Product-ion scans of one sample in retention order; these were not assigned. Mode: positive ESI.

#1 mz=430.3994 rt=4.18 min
above 50% of base peak: 174.1483,297.2777
20-50%: 395.3489,413.3589
5-20%: 59.0626,156.1390,367.3582,377.3345,395.3158,412.3656,413.3033
below 5%: 98.0986,129.0566

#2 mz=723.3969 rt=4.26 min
above 50% of base peak: 723.4001
20-50%: 184.0737
5-20%: 185.0779
below 5%: 59.0633,219.1732,333.1901,351.2529,497.3517,663.3179,679.2505,705.5215,706.4822,706.5323,721.2300

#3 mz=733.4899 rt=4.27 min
above 50% of base peak: 733.4955
20-50%: 492.2161,548.2797,604.3370
5-20%: 184.0737,219.1792
below 5%: 163.1122,185.0750,367.3321,386.1689,455.2613,455.3306,548.2545,574.4927,592.5150,604.3875,660.3942,660.4175,716.3184,716.3637,716.4326,716.4733

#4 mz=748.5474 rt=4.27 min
above 50% of base peak: 748.5465
5-20%: 184.0726,730.5410
below 5%: 219.1737

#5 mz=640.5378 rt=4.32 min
above 50% of base peak: 640.5356
5-20%: 595.3051,623.4955,623.5212
below 5%: 59.0625,133.0848,159.0796,161.1021,177.1023,177.1173,219.1789,221.1357,279.1555,302.1410,341.3462,385.3845,535.4401,623.4593,623.5651

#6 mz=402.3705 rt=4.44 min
above 50% of base peak: 385.3478
20-50%: 367.3316
5-20%: 88.1153,145.0995,301.1416,338.3379,366.3358,384.3495,385.2949,385.3206
below 5%: 101.0639,111.0483,129.0920,131.0757,159.1186,161.1386,163.1443,217.0180,257.0070,367.3495,384.3339,385.1971

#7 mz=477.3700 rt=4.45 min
above 50% of base peak: 477.3722
20-50%: 59.0631
5-20%: 460.2843
below 5%: 86.0768,149.0202,169.0000,177.1209,225.1584,281.0500,417.2211,417.2910,436.3010,436.3200

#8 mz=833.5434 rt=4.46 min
above 50% of base peak: 833.5521
20-50%: 760.4556
5-20%: 219.1741,598.3487,704.3931,816.5108
below 5%: 163.1110,184.0743,380.1829,414.2885,441.2929,486.2200,524.2809,542.2850,580.3315,592.2433,592.2797,648.3199,648.3443,656.5010,686.3776,686.4094,704.4481,742.4505,742.4707,746.5221,770.5151,775.5599,775.5835,798.4921,798.5193,815.5244,816.4328,816.5456

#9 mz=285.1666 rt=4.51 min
above 50% of base peak: 285.1689
20-50%: 142.0842,155.0303
5-20%: 165.0081,201.1138,201.1278,226.1048,229.1062,267.1981,268.1518
below 5%: 59.0619,164.9193,181.0082

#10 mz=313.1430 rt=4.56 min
above 50% of base peak: 91.0557,149.0230
20-50%: 205.0855
5-20%: 296.1770,296.1948
below 5%: 102.0947,170.0793,212.1352,271.9349,295.1512

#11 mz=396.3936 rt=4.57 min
above 50% of base peak: 59.0631,396.3991
5-20%: 379.3569
below 5%: 118.1223

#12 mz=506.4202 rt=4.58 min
above 50% of base peak: 88.1142,506.4217
20-50%: 321.0333,377.0939,377.2020,433.1570,489.2169,489.3220
5-20%: 321.1191,433.2470,489.2995
below 5%: 147.0249,181.0022,233.1501

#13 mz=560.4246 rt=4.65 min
above 50% of base peak: 560.4238
5-20%: 88.1138
below 5%: 477.0443

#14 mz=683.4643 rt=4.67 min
above 50% of base peak: 623.3159
5-20%: 510.1855,511.1888,566.2535,567.2531,622.3141
below 5%: 336.1777,509.1814,621.3120,624.4317

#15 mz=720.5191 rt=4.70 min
above 50% of base peak: 720.5200
5-20%: 100.1131,184.0739,621.3082
below 5%: 509.1905,579.4872,605.5710,660.2695,718.1319,718.2227

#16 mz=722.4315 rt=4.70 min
above 50% of base peak: 621.3104,722.4283
20-50%: 102.1279
below 5%: 101.1078,509.1866,565.2464

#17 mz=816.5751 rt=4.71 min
above 50% of base peak: 816.5663
5-20%: 184.0730,798.5683
below 5%: 196.0939,196.1436,317.2073,339.2748,341.3003,341.3130,531.4083,552.3660,621.3121,639.5138,643.2969,644.2929,657.5016,657.5272,675.5191,686.4252,770.5045,770.5319,780.5216,782.5280,782.5678,782.5969,799.6140

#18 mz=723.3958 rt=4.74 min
above 50% of base peak: 622.3158
20-50%: 102.1284,621.3110
5-20%: 103.1310
below 5%: 103.0870,509.1863,510.1898,566.2477

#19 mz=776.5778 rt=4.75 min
above 50% of base peak: 776.5811
5-20%: 184.0731,758.5725
below 5%: 185.0755

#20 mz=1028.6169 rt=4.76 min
above 50% of base peak: 621.3098
20-50%: 638.3373
5-20%: 565.2484,1028.6144
below 5%: 509.1865

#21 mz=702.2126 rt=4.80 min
above 50% of base peak: 371.1028,702.2163
20-50%: 341.0187,355.0714,429.0900,445.1214
5-20%: 223.0638,266.9988,281.0520,297.0831,667.1786
below 5%: 147.0655,184.0732,207.0322,315.0937,463.1309,503.1099,519.1408,643.2944,644.2986,651.1484,685.1897

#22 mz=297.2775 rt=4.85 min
above 50% of base peak: 149.0228,150.0266
20-50%: 206.0888,280.1644
5-20%: 205.0860,247.2424,265.2520,297.2800
below 5%: 121.0294,122.0304

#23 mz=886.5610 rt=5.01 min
above 50% of base peak: 385.2725,387.2870,886.5667
20-50%: 869.5383
5-20%: 851.5300
below 5%: 697.5285

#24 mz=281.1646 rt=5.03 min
above 50% of base peak: 149.0237,150.0261,151.0279
20-50%: 281.1614
5-20%: 121.0276,205.0854,206.0901,207.0905
below 5%: 93.0341,122.0310,123.0356,197.1076

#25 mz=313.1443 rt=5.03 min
above 50% of base peak: 91.0542,149.0226,313.1460
20-50%: 205.0898
5-20%: 121.0263
below 5%: 65.0441,95.0828

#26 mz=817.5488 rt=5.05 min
above 50% of base peak: 688.3934,817.5493
20-50%: 744.4559
5-20%: 219.1734,364.1863,470.2272,526.2910,632.3346,800.5210
below 5%: 163.1102,184.0719,346.1758,576.2759,582.3390,697.5175

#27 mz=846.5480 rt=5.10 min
above 50% of base peak: 829.5126
20-50%: 717.3984,773.4460,786.4913
5-20%: 184.0741,219.1713,364.2939,385.2729,413.2668,456.3241,555.2881,611.3694,633.3256,663.5031,773.4841,787.5008,788.5764,788.6076,828.5559,829.5863
below 5%: 309.1174,363.2820,393.1766,455.3102,527.2791,611.3206,697.5112,770.5954,786.4017,812.5818,828.6180

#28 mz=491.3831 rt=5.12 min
above 50% of base peak: 491.3835
20-50%: 59.0639
5-20%: 101.1069,474.3046
below 5%: 100.1090,100.1133,101.0665,101.1170,197.0750,362.1800

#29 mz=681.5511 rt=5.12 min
above 50% of base peak: 621.3126,622.4781
20-50%: 184.0721,498.4909,509.1801,565.2488,664.4484
5-20%: 59.0642,185.0730,186.0788,215.1459,223.0479,335.1800,453.1117,468.4651,492.4806,639.3069
below 5%: 125.0011,271.2064,387.1913,453.1502,474.4629,583.2560,679.3430

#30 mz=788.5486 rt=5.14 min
above 50% of base peak: 184.0728,730.5344
20-50%: 309.2383,311.2616,335.2460,339.2906,363.2910,365.3084,729.4436,729.5276,735.4937,770.5502,771.5305
5-20%: 86.0925,311.2766,313.2717,397.2835,605.4691,647.5175,730.5630,753.5109,770.5815,770.5991,771.4956,786.0370
below 5%: 185.0840,352.1759,603.5518

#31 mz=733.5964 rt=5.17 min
above 50% of base peak: 675.5490
20-50%: 184.0723,455.3147
5-20%: 301.1425,592.4900,715.5137
below 5%: 185.0788,548.4813,574.5025,592.4994,592.5165,731.2289

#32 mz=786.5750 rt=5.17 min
above 50% of base peak: 728.5242,786.5806
5-20%: 184.0730,768.5531
below 5%: 701.4848

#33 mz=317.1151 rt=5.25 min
above 50% of base peak: 317.1127
5-20%: 256.9627,282.2532
below 5%: 59.0641,157.0950,300.1691

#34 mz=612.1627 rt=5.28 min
above 50% of base peak: 281.0499,297.0811,355.0700,612.1661
20-50%: 223.0641,595.1375
5-20%: 207.0349,299.0653,373.0858
below 5%: 266.9990,280.1573,371.1008

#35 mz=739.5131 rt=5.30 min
above 50% of base peak: 739.5141
20-50%: 550.4894
5-20%: 680.4352
below 5%: 146.9829,162.9573,184.0725,549.4836,555.4481,556.4503,722.4955,722.5361,727.4863,727.5046,728.5038,728.5304

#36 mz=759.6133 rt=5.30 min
above 50% of base peak: 701.5590
20-50%: 184.0715
5-20%: 364.2900,618.5065
below 5%: 573.4725,573.4957,574.4919,600.5128,618.5476,640.4582,699.5314,699.5793,700.4351

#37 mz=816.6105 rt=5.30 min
above 50% of base peak: 339.2903,363.2873
20-50%: 184.0736,340.2956,341.2995,627.5250,729.5210,799.5431
5-20%: 361.2683,362.2787,704.3979,704.4948,757.4146,758.5439,760.4366,760.4592,781.5075,781.5561,798.5580
below 5%: 271.2370,361.2833,486.2182,639.4781,657.5353,728.5300,742.4370,757.4841,781.5293,782.5079,782.5602,798.5369,798.5938

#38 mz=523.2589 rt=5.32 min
above 50% of base peak: 523.2640
20-50%: 159.0801
5-20%: 215.0828,253.1190
below 5%: 107.0478,107.0585,117.0718,129.0721,131.0842,133.0643,141.0670,144.0612,159.0207,159.0313,476.2974

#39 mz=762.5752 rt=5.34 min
above 50% of base peak: 704.5230
20-50%: 762.5740
5-20%: 184.0725

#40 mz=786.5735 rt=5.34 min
above 50% of base peak: 728.5215,786.5740
5-20%: 184.0731,601.5111,645.5495

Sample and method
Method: positive mode QTOF
Run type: pooled QC
Project: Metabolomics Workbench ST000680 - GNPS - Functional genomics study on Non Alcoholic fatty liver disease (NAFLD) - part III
